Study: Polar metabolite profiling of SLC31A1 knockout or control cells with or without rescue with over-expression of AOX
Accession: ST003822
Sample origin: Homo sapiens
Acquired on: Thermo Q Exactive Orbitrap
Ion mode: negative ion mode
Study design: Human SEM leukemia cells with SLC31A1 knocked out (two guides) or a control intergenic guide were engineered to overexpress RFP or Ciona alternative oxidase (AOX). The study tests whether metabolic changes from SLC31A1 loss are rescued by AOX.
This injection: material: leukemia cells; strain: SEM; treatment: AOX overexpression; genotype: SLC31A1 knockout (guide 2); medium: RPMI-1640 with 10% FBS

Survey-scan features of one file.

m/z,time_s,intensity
258.010,230,6.3e6
212.018,230,1.8e6
257.937,231,2.0e6
394.880,231,1.8e6
153.993,233,1.3e7
94.996,233,3.4e6
153.988,233,2.3e6
257.866,234,3.1e6
258.019,234,3.0e6
394.746,234,1.7e6
138.986,234,3.1e8
110.991,234,3.0e7
168.984,234,6.1e6
87.997,236,2.3e6
189.979,237,2.0e6
153.993,239,8.8e6
394.987,239,6.1e6
305.970,239,5.4e6
259.970,239,3.0e6
257.937,239,2.7e6
258.999,239,2.2e6
176.984,239,1.7e6
257.945,241,3.3e6
151.981,242,7.4e6
307.004,242,3.1e6
197.977,242,2.9e6
258.010,243,7.8e6
153.993,243,1.1e7
257.874,243,5.8e6
106.996,243,5.0e6
212.018,243,2.2e6
135.056,243,2.0e6
394.924,244,7.8e6
124.994,245,1.1e7
111.994,245,2.2e6
277.992,246,3.4e6
87.996,246,2.9e6
394.881,247,1.6e6
153.993,248,1.2e7
261.974,248,3.1e6
153.989,248,2.5e6
112.987,248,2.1e6
189.979,248,2.0e6
258.099,248,1.7e6
129.019,249,2.1e6
206.990,249,1.6e6
257.954,250,8.8e6
307.015,250,1.6e6
260.988,251,2.6e7
215.995,251,6.8e6
185.969,251,5.4e6
175.982,251,2.9e6
197.977,251,2.2e6
273.969,251,1.6e6
174.984,252,1.8e7
110.991,254,3.2e7
258.091,254,6.6e6
94.996,254,4.2e6
197.481,254,3.3e6
138.991,254,2.7e6
154.004,254,2.2e6
229.016,254,2.0e6
398.959,255,5.0e6
106.996,255,5.2e6
134.007,255,4.0e6
154.996,255,3.7e6
168.046,255,2.4e6
138.968,255,2.1e6
198.014,255,1.8e6
257.959,256,1.1e7
258.010,256,8.0e6
395.927,256,1.7e6
231.982,257,2.8e7
164.018,257,4.1e6
201.002,257,2.9e6
181.992,257,2.0e6
176.984,257,1.7e6
394.881,258,2.3e6
233.982,258,1.4e7
258.000,258,7.6e6
275.973,258,5.5e6
395.000,258,5.1e6
197.977,258,4.0e6
202.987,258,2.6e6
241.974,258,2.3e6
258.026,259,1.9e6
151.981,260,7.2e6
217.987,260,6.8e6
162.002,260,5.7e6
258.088,260,5.2e6
175.486,260,2.3e6
394.924,261,9.8e6
258.010,261,8.6e6
257.945,261,3.3e6
395.914,261,1.8e6
257.963,261,6.6e6
87.996,261,3.0e6
394.749,261,2.6e6
262.983,262,3.2e6
306.967,262,4.6e6
